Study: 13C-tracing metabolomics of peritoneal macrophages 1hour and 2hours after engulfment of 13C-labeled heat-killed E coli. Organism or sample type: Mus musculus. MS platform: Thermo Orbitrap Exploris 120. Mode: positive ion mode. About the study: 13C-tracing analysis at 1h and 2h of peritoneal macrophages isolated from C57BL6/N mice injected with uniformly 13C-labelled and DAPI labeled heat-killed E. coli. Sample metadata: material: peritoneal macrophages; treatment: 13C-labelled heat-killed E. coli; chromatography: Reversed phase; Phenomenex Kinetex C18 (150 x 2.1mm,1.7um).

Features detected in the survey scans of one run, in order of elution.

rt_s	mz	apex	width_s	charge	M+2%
40	116.144	9.6e4	1	-	-
40	133.032	9.4e4	1	-	-
40	277.032	9.4e4	1	-	-
40	253.118	9.3e4	1	-	-
40	176.055	8.4e4	1	-	-
40	118.123	7.5e4	1	-	-
40	178.123	6.6e4	1	-	-
40	79.021	5.7e4	1	-	-
40	472.014	5.1e4	1	-	-
40	158.154	5.0e4	8	-	-
40	122.097	4.7e4	2	-	-
40	177.102	4.6e4	1	-	-
40	203.139	4.6e4	2	-	-
40	208.982	4.5e4	3	-	-
40	202.078	8.4e5	2	-	-
40	238.928	9.8e4	6	-	-
41	368.995	4.9e4	4	-	-
41	110.522	4.9e4	1	-	-
41	86.097	2.0e5	4	-	-
41	403.968	4.0e4	4	-	-
42	153.139	1.6e5	3	-	-
42	174.957	1.0e5	8	-	-
42	174.953	1.6e5	5	-	-
42	471.024	7.5e4	4	-	-
42	229.088	6.4e4	2	-	-
42	227.201	4.3e4	62	-	-
42	172.956	4.9e5	7	-	-
42	344.014	1.0e5	11	-	-
42	218.984	9.1e4	6	-	-
42	302.020	7.1e4	9	-	-
42	280.097	4.2e4	43	-	-
42	213.185	4.1e4	66	-	-
43	560.079	1.8e5	9	1	-
43	381.986	1.7e5	4	1	30
43	443.986	1.6e5	6	1	-
43	236.957	1.3e5	6	-	-
43	195.968	1.2e5	6	-	-
43	229.907	1.1e5	4	-	-
43	149.940	7.3e4	6	-	-
43	110.522	6.9e4	2	-	-
43	252.944	5.8e4	8	-	-
43	202.078	8.1e5	6	-	-
43	193.930	2.4e5	7	-	-
43	291.907	9.9e4	4	-	-
43	177.958	7.2e4	7	-	-
43	126.987	4.6e4	7	-	-
43	238.952	4.5e4	7	-	-
43	88.076	4.5e4	16	-	-
43	111.020	9.9e5	4	-	-
43	211.941	1.3e5	7	-	-
43	203.007	4.1e4	9	-	-
43	349.018	7.6e4	10	-	-
44	234.957	1.8e5	6	-	-
44	347.013	1.7e5	12	1	-
44	168.983	1.5e5	7	-	-
44	224.948	1.1e5	7	-	-
44	145.990	6.8e4	5	-	-
44	112.520	4.7e4	2	-	-
44	448.291	4.6e4	4	-	-
44	105.520	8.5e4	8	-	-
44	187.000	6.4e4	15	-	-
44	337.015	4.4e4	12	-	-
44	112.018	5.2e5	16	-	-
44	127.979	1.3e5	6	-	-
44	139.988	5.2e4	16	-	-
45	96.515	5.7e4	5	-	-
45	140.996	7.0e4	13	-	-
45	134.039	4.4e4	6	-	-
45	108.023	4.0e4	6	-	-
45	102.034	6.2e5	9	-	-
45	173.980	8.2e4	14	-	-
45	103.019	5.6e4	5	-	-
46	99.531	3.2e5	43	-	-
46	155.975	5.5e4	59	-	-
46	186.009	5.1e4	9	-	-
46	186.993	1.6e5	11	-	-
46	144.982	6.8e4	19	-	-
46	210.009	5.5e4	8	-	-
46	106.520	4.0e4	6	-	-
46	81.521	8.7e5	5	-	-
46	214.004	1.2e5	15	1	-
46	182.029	1.0e5	7	-	-
46	181.996	8.6e4	11	-	-
46	486.961	7.0e4	10	1	17
47	109.522	4.9e4	8	-	-
47	112.520	4.3e4	3	-	-
47	190.988	2.6e5	15	-	-
47	111.550	6.1e4	53	-	-
47	371.020	4.5e4	11	-	-
48	169.977	1.7e5	35	-	-
49	202.078	7.6e5	2	-	-
49	146.961	8.3e4	58	-	-
49	83.038	6.1e4	9	-	-
49	142.967	6.5e4	15	-	-
49	112.520	5.4e4	5	-	-
50	81.521	8.5e5	4	-	-
50	158.961	5.7e5	4	-	-
50	128.951	2.8e5	48	-	-
50	170.982	1.2e5	13	-	-
50	199.169	4.1e4	66	-	-
51	119.528	6.6e4	34	-	-
52	79.018	4.6e5	23	-	-
52	101.012	4.2e4	9	-	-
52	168.013	6.1e4	11	-	-
53	102.034	5.4e5	5	-	-
53	86.097	1.9e5	9	-	-
53	158.961	9.2e5	4	-	-
54	202.078	8.0e5	8	-	-
54	112.520	4.2e4	1	-	-
55	100.510	6.5e5	14	-	-
56	112.520	5.4e4	3	-	-
56	150.014	4.6e4	59	-	-
56	101.012	4.6e4	7	-	-
57	102.034	5.2e5	2	-	-
57	223.988	3.9e5	19	-	-
57	81.521	8.4e5	3	-	-
57	176.013	8.9e4	59	-	-
57	70.013	3.2e5	32	-	-
59	171.993	2.5e5	8	1	-
59	68.994	1.1e5	18	-	-
60	97.515	3.5e5	29	-	-
60	77.999	2.2e5	25	-	-
60	194.118	4.4e4	7	-	-
60	81.521	8.5e5	3	-	-
60	202.078	8.2e5	9	-	-
60	218.139	6.3e4	6	-	-
61	98.514	5.3e4	5	-	-
61	81.521	8.6e5	1	-	-
62	232.980	5.5e4	7	-	-
62	241.216	5.0e4	66	-	-
63	83.536	8.5e4	55	-	-
63	112.520	4.7e4	4	-	-
63	102.034	6.0e5	6	-	-
63	282.910	5.4e4	48	-	-
64	80.050	7.9e4	44	-	-
64	100.510	6.7e5	29	-	-
64	166.086	2.6e5	3	-	-
64	181.996	6.8e4	14	-	-
65	82.537	7.2e5	63	-	-
65	143.040	7.0e4	54	-	-
65	253.118	4.6e4	8	-	-
65	111.021	1.0e6	2	-	-
66	175.090	4.4e4	66	-	-
66	118.528	2.4e5	38	-	-
66	81.521	9.2e5	5	-	-
66	110.542	8.5e4	56	-	-
66	160.076	5.3e4	8	-	-
67	181.996	6.8e4	2	-	-
67	113.964	9.1e5	39	1	-
67	73.532	1.4e5	62	-	-
67	199.988	3.0e5	14	1	-
67	145.035	6.0e4	55	-	-
68	141.114	2.7e5	7	-	-
69	102.034	6.4e5	6	-	-
69	81.521	9.2e5	5	-	-
69	112.520	4.7e4	5	-	-
69	111.020	1.1e6	5	-	-
69	101.012	5.0e4	7	-	-
69	223.988	4.1e5	10	-	-
69	181.996	6.9e4	2	-	-
69	155.003	6.3e4	48	-	-
69	219.019	5.2e4	51	-	-
70	201.008	3.2e5	54	1	-
70	119.086	2.1e5	29	-	-
70	199.988	3.2e5	20	-	-
71	112.520	4.1e4	2	-	-
71	125.986	2.0e5	15	-	-
73	171.993	3.7e5	42	1	-
73	236.939	7.0e4	46	-	-
73	81.521	8.6e5	2	-	-
74	114.972	4.2e4	54	-	-
75	143.997	9.8e4	62	-	-
76	87.081	1.6e5	36	-	-
76	120.024	4.2e4	53	-	-
76	81.521	8.9e5	4	-	-
77	148.977	2.5e5	31	-	-
77	130.967	2.3e5	47	-	-
77	156.966	1.3e5	46	-	-
77	170.488	6.6e4	58	-	-
78	223.988	4.5e5	5	-	-
78	183.988	5.6e4	58	-	-
78	71.029	4.6e4	50	-	-
78	112.520	4.0e4	6	-	-
79	154.967	1.2e5	54	-	-
79	99.056	4.7e4	52	-	-
79	92.522	4.7e4	27	-	-
79	162.998	4.5e4	31	-	-
79	235.960	4.3e4	47	2	-
79	254.949	4.2e4	44	-	-
79	167.090	8.7e4	14	-	-
79	130.008	7.2e4	57	-	-
80	111.020	9.1e5	3	-	-
80	125.986	2.1e5	30	-	-
80	249.957	5.1e4	59	-	-
80	81.521	9.3e5	5	-	-
80	70.013	3.7e5	21	-	-
80	88.023	7.6e4	42	-	-
80	158.963	4.8e4	1	-	-
80	166.086	8.0e5	18	-	-
80	276.897	5.4e4	47	-	-
